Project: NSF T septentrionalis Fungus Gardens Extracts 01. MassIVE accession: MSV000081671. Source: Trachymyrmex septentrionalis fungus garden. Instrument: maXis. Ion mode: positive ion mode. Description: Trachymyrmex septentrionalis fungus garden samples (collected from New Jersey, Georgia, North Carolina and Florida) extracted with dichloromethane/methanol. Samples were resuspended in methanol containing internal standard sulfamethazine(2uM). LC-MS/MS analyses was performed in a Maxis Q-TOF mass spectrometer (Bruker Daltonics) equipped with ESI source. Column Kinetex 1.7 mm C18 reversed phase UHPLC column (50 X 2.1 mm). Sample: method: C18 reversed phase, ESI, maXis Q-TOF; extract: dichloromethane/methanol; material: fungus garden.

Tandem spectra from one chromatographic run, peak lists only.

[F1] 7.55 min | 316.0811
Masse 316.0833 Int. 0.43 / Masse 261.0219 Int. 0.28 / Masse 260.0166 Int. 1.00 / Masse 239.0995 Int. 0.14 / Masse 233.0207 Int. 0.44 / Masse 201.0481 Int. 0.16 / Masse 193.1137 Int. 0.14 / Masse 167.9963 Int. 0.23 / Masse 167.9740 Int. 0.21 / Masse 167.0158 Int. 0.19.

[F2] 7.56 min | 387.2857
Masse 387.2859 Int. 1.00 / Masse 369.2724 Int. 0.15 / Masse 347.2039 Int. 0.09 / Masse 306.2295 Int. 0.15 / Masse 303.1056 Int. 0.09 / Masse 275.0845 Int. 0.10 / Masse 267.1416 Int. 0.13 / Masse 265.1583 Int. 0.10 / Masse 213.1638 Int. 0.13 / Masse 191.1419 Int. 0.09.

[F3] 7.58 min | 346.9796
Masse 345.3392 Int. 0.04 / Masse 256.1654 Int. 0.04 / Masse 228.0916 Int. 0.05 / Masse 217.1021 Int. 0.06 / Masse 215.1724 Int. 0.05 / Masse 193.1631 Int. 0.04 / Masse 191.1728 Int. 0.04 / Masse 181.9901 Int. 0.12 / Masse 180.9941 Int. 0.19 / Masse 179.9942 Int. 1.00.

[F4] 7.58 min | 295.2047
Masse 279.1717 Int. 0.13 / Masse 277.1238 Int. 0.14 / Masse 241.0879 Int. 0.12 / Masse 240.1510 Int. 0.14 / Masse 239.1412 Int. 1.00 / Masse 238.1270 Int. 0.15 / Masse 221.2298 Int. 0.13 / Masse 221.1156 Int. 0.15 / Masse 196.9722 Int. 0.14 / Masse 182.0725 Int. 0.15.

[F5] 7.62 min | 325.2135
Masse 325.2165 Int. 1.00 / Masse 282.3196 Int. 0.49 / Masse 263.2326 Int. 0.38 / Masse 259.2321 Int. 0.38 / Masse 259.2068 Int. 0.64 / Masse 239.1094 Int. 0.34 / Masse 215.1469 Int. 0.33 / Masse 214.1268 Int. 0.42 / Masse 187.1467 Int. 0.35 / Masse 186.2228 Int. 0.90.

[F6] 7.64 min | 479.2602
Masse 479.2577 Int. 1.00 / Masse 476.3123 Int. 0.06 / Masse 464.2566 Int. 0.07 / Masse 448.2794 Int. 0.07 / Masse 377.2066 Int. 0.07 / Masse 327.1764 Int. 0.06 / Masse 309.1623 Int. 0.07 / Masse 286.1525 Int. 0.06 / Masse 244.1032 Int. 0.07 / Masse 240.1315 Int. 0.08.

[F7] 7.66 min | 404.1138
Masse 404.1161 Int. 1.00 / Masse 384.3379 Int. 0.17 / Masse 371.1270 Int. 0.14 / Masse 370.1236 Int. 0.28 / Masse 304.1808 Int. 0.13 / Masse 301.0511 Int. 0.14 / Masse 255.0904 Int. 0.17 / Masse 238.1278 Int. 0.14 / Masse 237.1303 Int. 0.21 / Masse 232.1360 Int. 0.12.

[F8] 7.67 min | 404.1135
Masse 404.1161 Int. 1.00 / Masse 402.3407 Int. 0.19 / Masse 371.1406 Int. 0.15 / Masse 370.1312 Int. 0.29 / Masse 357.1143 Int. 0.16 / Masse 356.1093 Int. 0.15 / Masse 347.1967 Int. 0.15 / Masse 266.0608 Int. 0.15 / Masse 265.0526 Int. 0.29 / Masse 223.1172 Int. 0.27.

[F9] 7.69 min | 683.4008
Masse 681.4078 Int. 0.25 / Masse 603.3853 Int. 0.27 / Masse 563.5068 Int. 0.20 / Masse 439.2621 Int. 0.20 / Masse 437.2525 Int. 0.22 / Masse 329.1724 Int. 0.23 / Masse 309.2783 Int. 0.39 / Masse 297.2809 Int. 0.24 / Masse 229.1444 Int. 0.66 / Masse 211.1340 Int. 1.00.

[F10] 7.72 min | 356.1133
Masse 356.1128 Int. 1.00 / Masse 337.3303 Int. 0.13 / Masse 336.3253 Int. 0.30 / Masse 322.1308 Int. 0.25 / Masse 308.1047 Int. 0.06 / Masse 302.0498 Int. 0.07 / Masse 301.0521 Int. 0.11 / Masse 300.0511 Int. 0.49 / Masse 266.0633 Int. 0.14 / Masse 189.1280 Int. 0.17.

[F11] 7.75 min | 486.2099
Masse 486.2139 Int. 0.58 / Masse 406.3013 Int. 0.20 / Masse 320.2275 Int. 0.51 / Masse 319.2246 Int. 1.00 / Masse 279.1120 Int. 0.26 / Masse 264.1191 Int. 0.22 / Masse 253.1977 Int. 0.19 / Masse 211.1621 Int. 0.21 / Masse 183.1185 Int. 0.16 / Masse 169.9889 Int. 0.16.

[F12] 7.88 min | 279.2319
Masse 263.1851 Int. 0.08 / Masse 260.2314 Int. 0.04 / Masse 253.2493 Int. 0.13 / Masse 238.1118 Int. 0.10 / Masse 221.8906 Int. 0.04 / Masse 205.0967 Int. 0.05 / Masse 202.9602 Int. 0.12 / Masse 200.2006 Int. 1.00 / Masse 195.1389 Int. 0.08.

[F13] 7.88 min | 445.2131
Masse 429.4289 Int. 0.43 / Masse 428.4228 Int. 1.00 / Masse 341.1860 Int. 0.20 / Masse 330.1831 Int. 0.20 / Masse 328.1792 Int. 0.22 / Masse 321.1972 Int. 0.25 / Masse 313.1894 Int. 0.21 / Masse 284.1418 Int. 0.26 / Masse 277.1512 Int. 0.23 / Masse 181.1024 Int. 0.28.

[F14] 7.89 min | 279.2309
Masse 253.2533 Int. 0.08 / Masse 252.1441 Int. 0.16 / Masse 246.1373 Int. 0.14 / Masse 233.1234 Int. 0.17 / Masse 224.1384 Int. 0.10 / Masse 216.1450 Int. 0.12 / Masse 206.1065 Int. 0.14 / Masse 200.2015 Int. 1.00 / Masse 199.9706 Int. 0.18 / Masse 179.0784 Int. 0.10.

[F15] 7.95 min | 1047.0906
Masse 364.1782 Int. 0.05 / Masse 363.6852 Int. 0.04 / Masse 363.1853 Int. 0.10 / Masse 362.6837 Int. 0.40 / Masse 362.1833 Int. 1.00.

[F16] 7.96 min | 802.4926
Masse 685.4205 Int. 0.28 / Masse 586.4052 Int. 0.20 / Masse 550.3048 Int. 0.21 / Masse 439.2714 Int. 0.43 / Masse 357.1843 Int. 0.24 / Masse 339.1759 Int. 0.35 / Masse 329.2479 Int. 0.28 / Masse 312.2929 Int. 0.24 / Masse 283.2649 Int. 1.00 / Masse 229.1411 Int. 0.29.

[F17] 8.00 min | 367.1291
Masse 309.2133 Int. 0.05 / Masse 263.0844 Int. 0.04 / Masse 260.2484 Int. 0.05 / Masse 259.2404 Int. 0.17 / Masse 256.3013 Int. 0.06 / Masse 256.0944 Int. 0.05 / Masse 225.0565 Int. 0.09 / Masse 224.0530 Int. 1.00 / Masse 223.0490 Int. 0.14 / Masse 180.0936 Int. 0.05.

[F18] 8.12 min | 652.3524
Masse 549.2943 Int. 0.55 / Masse 548.2872 Int. 1.00 / Masse 466.2120 Int. 0.51 / Masse 434.2114 Int. 0.43 / Masse 369.3108 Int. 0.38 / Masse 350.1854 Int. 0.89 / Masse 330.1497 Int. 0.38 / Masse 307.2632 Int. 0.89 / Masse 268.1077 Int. 0.54 / Masse 225.1306 Int. 0.44.

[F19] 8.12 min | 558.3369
Masse 556.3960 Int. 0.07 / Masse 555.4036 Int. 0.13 / Masse 524.2466 Int. 0.11 / Masse 523.2478 Int. 0.07 / Masse 445.2407 Int. 0.06 / Masse 344.2060 Int. 0.12 / Masse 343.2054 Int. 0.54 / Masse 240.1488 Int. 0.26 / Masse 239.1413 Int. 1.00 / Masse 206.0836 Int. 0.07.

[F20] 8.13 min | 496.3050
Masse 261.0912 Int. 0.08 / Masse 256.2144 Int. 0.09 / Masse 255.2092 Int. 0.25 / Masse 239.1451 Int. 0.11 / Masse 227.1308 Int. 0.07 / Masse 205.1113 Int. 0.07 / Masse 186.1382 Int. 0.10 / Masse 185.1334 Int. 0.57 / Masse 174.1358 Int. 0.13 / Masse 173.1310 Int. 1.00.

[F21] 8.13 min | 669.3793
Masse 667.3914 Int. 0.15 / Masse 652.3504 Int. 0.38 / Masse 549.2976 Int. 0.29 / Masse 548.2912 Int. 1.00 / Masse 466.2120 Int. 0.29 / Masse 423.2068 Int. 0.28 / Masse 365.2645 Int. 0.22 / Masse 350.1874 Int. 0.25 / Masse 268.1035 Int. 0.15 / Masse 225.1273 Int. 0.20.

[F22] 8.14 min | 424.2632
Masse 422.3754 Int. 0.04 / Masse 330.1980 Int. 0.05 / Masse 329.1875 Int. 0.24 / Masse 302.1620 Int. 0.03 / Masse 301.1609 Int. 0.17 / Masse 252.1451 Int. 0.15 / Masse 251.1425 Int. 1.00 / Masse 225.1296 Int. 0.09 / Masse 224.1192 Int. 0.03 / Masse 223.1119 Int. 0.16.

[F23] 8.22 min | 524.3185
Masse 468.2611 Int. 0.05 / Masse 374.2149 Int. 0.04 / Masse 346.2189 Int. 0.07 / Masse 335.1892 Int. 0.04 / Masse 283.2658 Int. 0.07 / Masse 191.1422 Int. 0.12 / Masse 186.0779 Int. 0.04 / Masse 185.0891 Int. 0.08 / Masse 184.0797 Int. 1.00 / Masse 179.0899 Int. 0.04.

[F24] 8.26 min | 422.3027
Masse 422.3026 Int. 1.00 / Masse 405.2965 Int. 0.17 / Masse 404.2924 Int. 0.50 / Masse 329.1951 Int. 0.06 / Masse 301.1578 Int. 0.04 / Masse 251.1431 Int. 0.16 / Masse 225.1280 Int. 0.05 / Masse 223.1112 Int. 0.04 / Masse 223.0436 Int. 0.03 / Masse 171.1408 Int. 0.17.

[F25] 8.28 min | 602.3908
Masse 587.3661 Int. 0.11 / Masse 586.3662 Int. 0.73 / Masse 585.3642 Int. 1.00 / Masse 431.2354 Int. 0.10 / Masse 414.2190 Int. 0.11 / Masse 413.2167 Int. 0.86 / Masse 309.2832 Int. 0.13 / Masse 229.1415 Int. 0.14 / Masse 211.1311 Int. 0.16 / Masse 185.0828 Int. 0.12.

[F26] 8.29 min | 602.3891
Masse 586.3644 Int. 0.48 / Masse 585.3601 Int. 0.85 / Masse 431.2331 Int. 0.19 / Masse 414.2247 Int. 0.18 / Masse 413.2176 Int. 1.00 / Masse 309.2778 Int. 0.13 / Masse 293.1732 Int. 0.11 / Masse 239.1428 Int. 0.25 / Masse 229.1405 Int. 0.20 / Masse 205.1033 Int. 0.11.

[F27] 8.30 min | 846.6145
Masse 842.4211 Int. 0.06 / Masse 807.9940 Int. 0.12 / Masse 698.6395 Int. 0.06 / Masse 470.1380 Int. 0.06 / Masse 469.1476 Int. 0.10 / Masse 468.1450 Int. 0.48 / Masse 364.0813 Int. 0.14 / Masse 299.2592 Int. 0.06 / Masse 284.2648 Int. 0.20 / Masse 283.2626 Int. 1.00.

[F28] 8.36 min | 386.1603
Masse 386.1588 Int. 0.83 / Masse 384.3198 Int. 0.09 / Masse 302.2475 Int. 0.05 / Masse 301.2260 Int. 0.04 / Masse 300.0565 Int. 0.05 / Masse 261.0240 Int. 0.12 / Masse 260.0197 Int. 1.00 / Masse 247.2001 Int. 0.05 / Masse 167.9899 Int. 0.06 / Masse 165.9818 Int. 0.04.

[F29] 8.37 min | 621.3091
Masse 621.3091 Int. 1.00 / Masse 566.2554 Int. 0.04 / Masse 565.2499 Int. 0.16 / Masse 509.1868 Int. 0.02 / Masse 434.1554 Int. 0.01 / Masse 433.1543 Int. 0.15 / Masse 369.1753 Int. 0.01 / Masse 353.1826 Int. 0.01 / Masse 323.1815 Int. 0.02 / Masse 271.2698 Int. 0.02.

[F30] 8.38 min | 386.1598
Masse 386.1590 Int. 1.00 / Masse 384.3572 Int. 0.05 / Masse 384.3330 Int. 0.08 / Masse 302.2733 Int. 0.05 / Masse 301.2310 Int. 0.07 / Masse 262.0136 Int. 0.06 / Masse 261.0223 Int. 0.05 / Masse 260.0198 Int. 0.89 / Masse 233.2209 Int. 0.05 / Masse 166.9885 Int. 0.05.

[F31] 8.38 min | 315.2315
Masse 256.2069 Int. 0.27 / Masse 255.2104 Int. 0.50 / Masse 253.1911 Int. 0.66 / Masse 241.1586 Int. 0.35 / Masse 223.1507 Int. 0.45 / Masse 213.1683 Int. 0.23 / Masse 201.1602 Int. 0.24 / Masse 199.1509 Int. 0.31 / Masse 185.1312 Int. 0.91 / Masse 173.1337 Int. 1.00.

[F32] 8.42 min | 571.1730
Masse 571.1760 Int. 1.00 / Masse 569.4072 Int. 0.09 / Masse 404.1899 Int. 0.36 / Masse 400.0376 Int. 0.11 / Masse 399.0224 Int. 0.35 / Masse 369.3541 Int. 0.11 / Masse 368.3506 Int. 0.14 / Masse 312.3000 Int. 0.09 / Masse 311.2986 Int. 0.16 / Masse 216.1346 Int. 0.10.

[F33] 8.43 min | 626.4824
Masse 624.3839 Int. 0.04 / Masse 623.4937 Int. 0.05 / Masse 477.2796 Int. 0.07 / Masse 462.2048 Int. 0.04 / Masse 460.2487 Int. 0.06 / Masse 459.2470 Int. 0.11 / Masse 377.1730 Int. 0.04 / Masse 290.1032 Int. 0.07 / Masse 284.2637 Int. 0.19 / Masse 283.2625 Int. 1.00.

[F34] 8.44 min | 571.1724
Masse 571.1739 Int. 1.00 / Masse 569.5329 Int. 0.17 / Masse 405.1859 Int. 0.06 / Masse 404.1854 Int. 0.34 / Masse 401.0226 Int. 0.05 / Masse 400.0263 Int. 0.07 / Masse 399.0290 Int. 0.22 / Masse 379.0369 Int. 0.03 / Masse 377.0436 Int. 0.14 / Masse 244.0112 Int. 0.04.

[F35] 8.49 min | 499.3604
Masse 499.3612 Int. 1.00 / Masse 497.2816 Int. 0.03 / Masse 496.4169 Int. 0.05 / Masse 335.2138 Int. 0.08 / Masse 333.2368 Int. 0.06 / Masse 333.1835 Int. 0.04 / Masse 297.1905 Int. 0.02 / Masse 247.2011 Int. 0.08 / Masse 205.0997 Int. 0.03 / Masse 199.9673 Int. 0.03.

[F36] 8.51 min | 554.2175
Masse 554.2168 Int. 0.10 / Masse 498.1572 Int. 0.07 / Masse 387.2300 Int. 0.03 / Masse 356.1149 Int. 0.03 / Masse 355.0689 Int. 0.03 / Masse 316.0818 Int. 0.05 / Masse 299.0633 Int. 0.03 / Masse 240.1469 Int. 0.23 / Masse 239.1431 Int. 1.00 / Masse 225.0917 Int. 0.04.

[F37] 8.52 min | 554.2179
Masse 554.2176 Int. 0.14 / Masse 498.1571 Int. 0.05 / Masse 356.1132 Int. 0.05 / Masse 355.0676 Int. 0.06 / Masse 299.0607 Int. 0.07 / Masse 240.1462 Int. 0.18 / Masse 239.1435 Int. 1.00 / Masse 225.0909 Int. 0.05 / Masse 225.0426 Int. 0.07 / Masse 223.0644 Int. 0.06.

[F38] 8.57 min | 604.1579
Masse 481.2501 Int. 0.14 / Masse 438.1732 Int. 0.34 / Masse 437.1707 Int. 1.00 / Masse 405.1970 Int. 0.19 / Masse 381.1169 Int. 0.20 / Masse 355.0981 Int. 0.15 / Masse 339.2249 Int. 0.25 / Masse 309.2785 Int. 0.48 / Masse 299.0295 Int. 0.31 / Masse 228.0854 Int. 0.14.

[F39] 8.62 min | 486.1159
Masse 483.3520 Int. 0.11 / Masse 320.1307 Int. 0.16 / Masse 319.1292 Int. 0.90 / Masse 288.1617 Int. 0.12 / Masse 287.1577 Int. 1.00 / Masse 263.0674 Int. 0.18 / Masse 257.1110 Int. 0.36 / Masse 246.0403 Int. 0.15 / Masse 245.1057 Int. 0.16 / Masse 191.9944 Int. 0.12.

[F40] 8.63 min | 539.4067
Masse 539.4051 Int. 1.00 / Masse 537.4061 Int. 0.04 / Masse 537.3372 Int. 0.03 / Masse 537.2958 Int. 0.03 / Masse 522.3989 Int. 0.13 / Masse 521.3945 Int. 0.37 / Masse 449.2294 Int. 0.03 / Masse 434.2085 Int. 0.03 / Masse 358.1755 Int. 0.03 / Masse 264.1251 Int. 0.03.

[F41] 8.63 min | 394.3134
Masse 336.3275 Int. 0.38 / Masse 314.2028 Int. 0.14 / Masse 295.2076 Int. 1.00 / Masse 243.2066 Int. 0.18 / Masse 219.2063 Int. 0.15 / Masse 217.1955 Int. 0.23 / Masse 212.1178 Int. 0.14 / Masse 211.1565 Int. 0.15 / Masse 206.1651 Int. 0.14 / Masse 201.1625 Int. 0.18.

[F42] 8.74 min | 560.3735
Masse 480.1274 Int. 0.15 / Masse 479.1268 Int. 0.17 / Masse 448.2608 Int. 0.10 / Masse 313.1517 Int. 0.13 / Masse 278.2030 Int. 0.10 / Masse 278.1739 Int. 0.56 / Masse 255.2209 Int. 0.10 / Masse 185.1327 Int. 0.27 / Masse 174.1364 Int. 0.16 / Masse 173.1333 Int. 1.00.

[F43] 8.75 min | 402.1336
Masse 286.0545 Int. 0.13 / Masse 285.0613 Int. 0.24 / Masse 284.0558 Int. 1.00 / Masse 252.0703 Int. 0.07 / Masse 251.0728 Int. 0.08 / Masse 236.0462 Int. 0.06 / Masse 224.0570 Int. 0.07 / Masse 193.0983 Int. 0.09 / Masse 168.0214 Int. 0.07 / Masse 167.9908 Int. 0.08.

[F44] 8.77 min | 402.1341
Masse 400.3935 Int. 0.17 / Masse 400.2809 Int. 0.13 / Masse 346.1293 Int. 0.15 / Masse 288.1595 Int. 0.27 / Masse 285.0579 Int. 0.21 / Masse 284.0562 Int. 1.00 / Masse 251.0730 Int. 0.14 / Masse 250.0717 Int. 0.21 / Masse 228.1870 Int. 0.15 / Masse 179.9910 Int. 0.13.

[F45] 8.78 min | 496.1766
Masse 496.1736 Int. 1.00 / Masse 494.4023 Int. 0.21 / Masse 436.1674 Int. 0.19 / Masse 418.1246 Int. 0.29 / Masse 378.0978 Int. 0.62 / Masse 327.1964 Int. 0.30 / Masse 300.0532 Int. 0.48 / Masse 259.2384 Int. 0.34 / Masse 227.1439 Int. 0.23 / Masse 185.0907 Int. 0.18.

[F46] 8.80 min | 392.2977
Masse 293.1966 Int. 0.07 / Masse 249.1668 Int. 0.09 / Masse 212.1259 Int. 0.08 / Masse 211.1162 Int. 0.17 / Masse 205.1115 Int. 0.06 / Masse 199.1455 Int. 0.06 / Masse 197.1343 Int. 0.05 / Masse 196.1203 Int. 0.11 / Masse 195.1201 Int. 1.00 / Masse 181.1023 Int. 0.18.

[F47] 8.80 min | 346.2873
Masse 346.2831 Int. 0.04 / Masse 344.3497 Int. 0.06 / Masse 312.3156 Int. 0.10 / Masse 311.3155 Int. 0.26 / Masse 310.3099 Int. 1.00 / Masse 268.3063 Int. 0.04 / Masse 264.1502 Int. 0.12 / Masse 240.2308 Int. 0.08 / Masse 226.2190 Int. 0.04 / Masse 193.1227 Int. 0.05.

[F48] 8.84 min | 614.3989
Masse 612.3796 Int. 0.12 / Masse 448.1420 Int. 0.20 / Masse 400.2718 Int. 0.16 / Masse 399.2691 Int. 0.33 / Masse 344.2098 Int. 0.14 / Masse 343.2044 Int. 0.39 / Masse 295.2060 Int. 0.36 / Masse 240.1492 Int. 0.19 / Masse 239.1454 Int. 1.00 / Masse 191.1466 Int. 0.37.

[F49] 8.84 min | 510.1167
Masse 391.2000 Int. 0.16 / Masse 344.1301 Int. 0.26 / Masse 343.1290 Int. 1.00 / Masse 310.1490 Int. 0.26 / Masse 261.0520 Int. 0.31 / Masse 228.0717 Int. 0.17 / Masse 227.0619 Int. 0.24 / Masse 191.1442 Int. 0.19 / Masse 176.1433 Int. 0.48 / Masse 167.9955 Int. 0.20.

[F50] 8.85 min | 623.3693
Masse 623.3754 Int. 1.00 / Masse 621.3871 Int. 0.09 / Masse 620.3586 Int. 0.08 / Masse 592.3522 Int. 0.13 / Masse 591.3463 Int. 0.44 / Masse 586.5370 Int. 0.06 / Masse 456.2223 Int. 0.07 / Masse 455.2202 Int. 0.06 / Masse 245.1133 Int. 0.15 / Masse 221.1025 Int. 0.08.

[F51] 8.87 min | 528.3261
Masse 446.2079 Int. 0.19 / Masse 362.0666 Int. 0.48 / Masse 355.2050 Int. 0.15 / Masse 329.1881 Int. 0.19 / Masse 252.1416 Int. 0.10 / Masse 251.1415 Int. 0.13 / Masse 238.2132 Int. 0.10 / Masse 225.1281 Int. 0.12 / Masse 210.1367 Int. 0.24 / Masse 209.1332 Int. 1.00.

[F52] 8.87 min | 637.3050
Masse 637.3043 Int. 1.00 / Masse 635.4283 Int. 0.02 / Masse 635.3981 Int. 0.02 / Masse 582.2509 Int. 0.04 / Masse 581.2458 Int. 0.14 / Masse 473.2655 Int. 0.04 / Masse 449.1910 Int. 0.02 / Masse 449.1469 Int. 0.17 / Masse 393.0852 Int. 0.01 / Masse 369.1795 Int. 0.01.

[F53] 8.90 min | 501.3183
Masse 501.3182 Int. 1.00 / Masse 499.3362 Int. 0.03 / Masse 416.1978 Int. 0.02 / Masse 377.1837 Int. 0.02 / Masse 373.2158 Int. 0.02 / Masse 252.0485 Int. 0.04 / Masse 251.0466 Int. 0.18 / Masse 211.0091 Int. 0.03 / Masse 191.1463 Int. 0.04 / Masse 171.0579 Int. 0.02.

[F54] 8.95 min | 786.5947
Masse 784.5894 Int. 0.03 / Masse 355.3252 Int. 0.04 / Masse 313.3017 Int. 0.03 / Masse 312.2969 Int. 0.21 / Masse 311.2937 Int. 1.00 / Masse 239.1586 Int. 0.02 / Masse 185.0765 Int. 0.09 / Masse 184.1103 Int. 0.02 / Masse 184.0743 Int. 0.75.

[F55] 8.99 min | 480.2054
Masse 399.2151 Int. 0.04 / Masse 398.2139 Int. 0.18 / Masse 314.2226 Int. 0.04 / Masse 313.2202 Int. 0.26 / Masse 296.2132 Int. 0.15 / Masse 295.2087 Int. 1.00 / Masse 257.1566 Int. 0.04 / Masse 243.1403 Int. 0.04 / Masse 239.1446 Int. 0.04 / Masse 225.1329 Int. 0.14.

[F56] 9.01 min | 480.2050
Masse 399.2151 Int. 0.08 / Masse 398.2148 Int. 0.25 / Masse 314.2264 Int. 0.03 / Masse 313.2191 Int. 0.23 / Masse 297.2105 Int. 0.04 / Masse 296.2132 Int. 0.16 / Masse 295.2092 Int. 1.00 / Masse 243.1394 Int. 0.05 / Masse 225.1298 Int. 0.09 / Masse 207.1194 Int. 0.06.

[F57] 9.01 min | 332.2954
Masse 332.2940 Int. 1.00 / Masse 330.3263 Int. 0.05 / Masse 330.1759 Int. 0.08 / Masse 301.2550 Int. 0.06 / Masse 288.0635 Int. 0.07 / Masse 277.1961 Int. 0.07 / Masse 249.1877 Int. 0.08 / Masse 225.1679 Int. 0.08 / Masse 202.1022 Int. 0.08 / Masse 191.0658 Int. 0.09.

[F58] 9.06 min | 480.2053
Masse 314.2219 Int. 0.11 / Masse 313.2183 Int. 0.40 / Masse 297.2050 Int. 0.05 / Masse 296.2105 Int. 0.20 / Masse 295.2084 Int. 1.00 / Masse 277.1954 Int. 0.07 / Masse 243.2087 Int. 0.05 / Masse 225.1324 Int. 0.07 / Masse 211.1168 Int. 0.12 / Masse 197.1348 Int. 0.05.

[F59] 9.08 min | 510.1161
Masse 345.1234 Int. 0.14 / Masse 344.1328 Int. 0.13 / Masse 343.1269 Int. 1.00 / Masse 310.1469 Int. 0.38 / Masse 277.0635 Int. 0.13 / Masse 261.0532 Int. 0.28 / Masse 227.0646 Int. 0.16 / Masse 206.1015 Int. 0.30 / Masse 176.1414 Int. 0.20 / Masse 167.9915 Int. 0.15.

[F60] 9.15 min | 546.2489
Masse 546.2470 Int. 0.28 / Masse 544.4058 Int. 0.04 / Masse 491.1873 Int. 0.06 / Masse 490.1895 Int. 0.14 / Masse 396.1417 Int. 0.05 / Masse 340.0831 Int. 0.05 / Masse 293.1717 Int. 0.04 / Masse 232.1781 Int. 0.13 / Masse 231.1752 Int. 1.00 / Masse 175.1102 Int. 0.05.
